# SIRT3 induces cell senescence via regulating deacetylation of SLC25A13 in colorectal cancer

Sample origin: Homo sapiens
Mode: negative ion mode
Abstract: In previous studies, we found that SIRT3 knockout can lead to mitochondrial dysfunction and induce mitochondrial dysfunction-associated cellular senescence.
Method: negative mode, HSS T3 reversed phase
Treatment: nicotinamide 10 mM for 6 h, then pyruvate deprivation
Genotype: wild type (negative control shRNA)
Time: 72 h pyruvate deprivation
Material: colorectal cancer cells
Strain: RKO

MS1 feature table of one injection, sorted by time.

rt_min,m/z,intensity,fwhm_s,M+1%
10.15,459.1645,4.1e5,8,-
10.15,505.1693,2.2e5,6,-
10.15,228.9927,1.9e5,71,-
10.15,507.1853,1.9e5,10,-
10.15,552.3287,1.6e5,26,-
10.15,169.9270,1.5e5,25,-
10.17,590.3442,2.9e5,74,-
10.17,298.1550,2.7e5,79,-
10.17,96.8355,2.5e5,8,-
10.17,475.1591,2.3e5,15,-
10.18,213.1117,4.2e5,7,-
10.18,189.9299,2.9e5,143,-
10.18,187.1323,1.6e5,35,-
10.20,197.8063,6.6e5,19,-
10.20,167.9299,4.2e5,54,-
10.20,199.8034,2.9e5,17,-
10.22,195.8092,6.0e5,13,-
10.22,231.1224,2.0e5,4,-
10.23,258.1521,3.3e5,5,-
10.23,433.1031,2.4e5,5,-
10.25,526.2208,9.0e5,5,25
10.25,287.1389,5.7e5,6,20
10.25,464.1839,4.5e5,5,-
10.25,428.1113,4.2e5,5,-
10.27,369.2265,5.2e5,14,26
10.27,155.0695,2.0e5,10,-
10.28,285.1249,9.1e5,38,19
10.28,506.3228,2.3e5,22,-
10.30,226.1070,3.5e5,7,-
10.30,225.1118,3.5e5,9,-
10.30,436.3130,1.8e5,7,-
10.32,105.0439,2.0e5,140,-
10.32,371.2424,1.8e5,18,-
10.33,148.9372,1.6e5,47,-
10.35,289.1004,1.2e6,6,-
10.35,401.0770,5.1e5,6,-
10.35,396.0851,3.7e5,6,-
10.35,112.0497,3.3e5,238,-
10.35,260.0915,2.8e5,5,-
10.37,527.3541,1.9e6,5,25
10.37,505.1691,1.9e5,7,-
10.37,418.0673,1.9e5,4,-
10.37,134.8632,1.7e5,65,-
10.38,297.1516,1.4e6,102,-
10.38,305.1704,4.7e5,6,-
10.38,278.1515,4.3e5,4,-
10.38,873.5685,2.3e5,39,-
10.38,296.1127,2.1e5,6,-
10.38,243.1725,1.7e5,5,-
10.40,310.1623,1.1e6,6,-
10.40,737.5055,6.1e5,6,60
10.40,491.1908,3.5e5,12,-
10.40,342.0997,3.4e5,4,-
10.40,498.1678,3.3e5,4,-
10.40,225.1482,2.8e5,5,-
10.40,439.2899,1.6e5,44,-
10.42,329.2319,2.0e6,7,20
10.42,159.1008,4.8e5,7,-
10.42,209.0653,2.9e5,138,-
10.42,134.0705,1.6e5,45,-
10.43,207.0495,9.8e5,384,-
10.43,155.8638,1.9e5,43,-
10.43,540.3632,1.9e5,15,-
10.45,412.3163,1.0e6,5,25
10.45,504.2691,9.1e5,47,24
10.46,244.1363,1.3e6,12,12
10.46,453.2800,2.1e5,45,-
10.46,554.3067,1.7e5,26,-
10.46,499.2770,1.7e5,42,-
10.48,510.3181,4.3e5,47,-
10.48,635.2579,3.3e5,83,-
10.50,248.0962,9.1e5,5,-
10.50,255.1160,7.1e5,5,-
10.50,311.0918,3.9e5,4,-
10.50,528.2917,1.8e5,5,-
10.50,620.3192,1.7e5,9,-
10.53,685.1977,1.1e6,10,44
10.53,227.1274,4.7e5,10,-
10.53,84.0266,2.7e5,120,-
10.53,932.6156,2.5e5,35,-
10.53,201.1480,2.3e5,6,-
10.55,443.1691,8.2e5,5,24
10.55,255.0650,5.9e5,6,-
10.55,489.1750,4.5e5,5,-
10.55,138.0654,4.2e5,99,-
10.55,253.1433,2.2e5,4,-
10.56,248.5803,3.6e5,58,-
10.56,221.0805,1.8e5,9,-
10.56,497.1649,1.8e5,13,-
10.56,859.5262,1.8e5,29,-
10.58,226.0681,2.4e5,4,-
10.58,164.0698,1.6e5,9,-
10.60,173.1165,3.4e5,16,-
10.60,197.1167,3.1e5,10,-
10.61,185.1166,1.9e5,20,-
10.61,180.9713,1.5e5,73,-
10.63,376.2687,5.4e5,5,-
10.63,171.9452,1.9e5,62,-
10.65,165.9772,1.0e6,5,-
10.65,181.9723,4.3e5,6,-
